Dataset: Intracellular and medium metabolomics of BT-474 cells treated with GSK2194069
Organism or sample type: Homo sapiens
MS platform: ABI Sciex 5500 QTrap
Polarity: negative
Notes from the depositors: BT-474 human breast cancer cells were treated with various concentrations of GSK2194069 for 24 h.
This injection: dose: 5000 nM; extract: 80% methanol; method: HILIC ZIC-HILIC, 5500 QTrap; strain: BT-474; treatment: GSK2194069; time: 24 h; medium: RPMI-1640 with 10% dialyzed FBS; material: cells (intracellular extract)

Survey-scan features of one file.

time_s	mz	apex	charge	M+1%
368	408.011	9.8e3	-	-
369	78.960	8.2e4	-	-
369	408.011	1.0e4	-	-
370	88.040	6.1e5	-	-
370	78.960	7.9e4	-	-
370	78.960	1.8e4	-	-
373	78.960	5.3e4	-	-
375	73.033	3.7e4	-	-
375	87.009	7.2e3	-	-
377	88.040	3.8e6	-	-
379	408.011	7.6e4	-	-
380	88.040	3.4e6	-	-
380	408.011	1.0e5	-	-
381	78.960	2.6e5	-	-
382	102.056	1.2e7	-	-
382	128.035	6.6e6	-	-
384	78.960	2.0e5	-	-
388	79.957	1.1e7	-	-
397	88.040	6.4e6	-	-
398	115.004	1.7e6	-	-
399	88.040	5.8e6	-	-
399	78.960	1.3e4	-	-
399	408.011	4.6e3	-	-
401	115.004	1.4e6	-	-
401	408.011	4.8e3	-	-
402	87.009	1.1e4	-	-
404	71.014	7.9e4	-	-
406	78.960	7.8e3	-	-
406	74.007	1.7e3	-	-
409	78.960	8.3e3	-	-
413	73.033	7.1e6	-	-
413	99.009	1.1e6	-	-
413	408.011	3.9e3	-	-
415	408.011	1.8e3	-	-
418	88.040	3.1e5	-	-
420	88.040	2.0e5	-	-
420	78.960	6.5e3	-	-
423	71.014	3.8e4	-	-
426	78.960	4.5e3	-	-
426	408.011	3.0e3	-	-
432	120.012	3.0e5	-	-
432	74.007	8.4e4	-	-
432	78.960	7.3e3	-	-
432	78.960	6.8e3	-	-
433	408.011	3.3e3	-	-
435	78.960	7.1e3	-	-
435	408.011	2.1e3	-	-
436	115.004	1.8e5	-	-
436	79.957	3.4e4	-	-
436	120.012	1.6e4	-	-
441	78.960	3.8e3	-	-
447	115.004	6.8e6	-	-
447	71.014	2.9e6	-	-
448	71.014	6.3e5	-	-
453	78.960	3.0e3	-	-
456	408.011	1.5e4	-	-
459	408.011	1.4e4	-	-
462	408.011	5.5e3	-	-
463	99.009	4.6e3	-	-
472	78.960	4.5e4	-	-
475	87.009	6.8e3	-	-
476	78.960	1.7e5	-	-
478	408.011	3.1e5	-	-
478	426.020	1.7e5	-	-
478	78.960	1.5e5	-	-
479	408.011	3.0e5	-	-
481	408.011	2.2e5	-	-
482	408.011	3.1e4	-	-
483	78.960	5.8e4	-	-
490	408.011	9.0e3	-	-
500	78.960	6.0e3	-	-
500	74.007	1.3e3	-	-
503	78.960	7.0e3	-	-
526	111.009	9.5e6	-	-
526	173.009	1.2e6	-	-
526	87.009	4.5e3	-	-
528	78.960	4.4e3	-	-
537	78.960	3.9e3	-	-
552	78.960	1.7e3	-	-
581	78.960	1.4e3	-	-
771	156.078	1.5e5	-	-
772	131.083	2.4e6	-	-
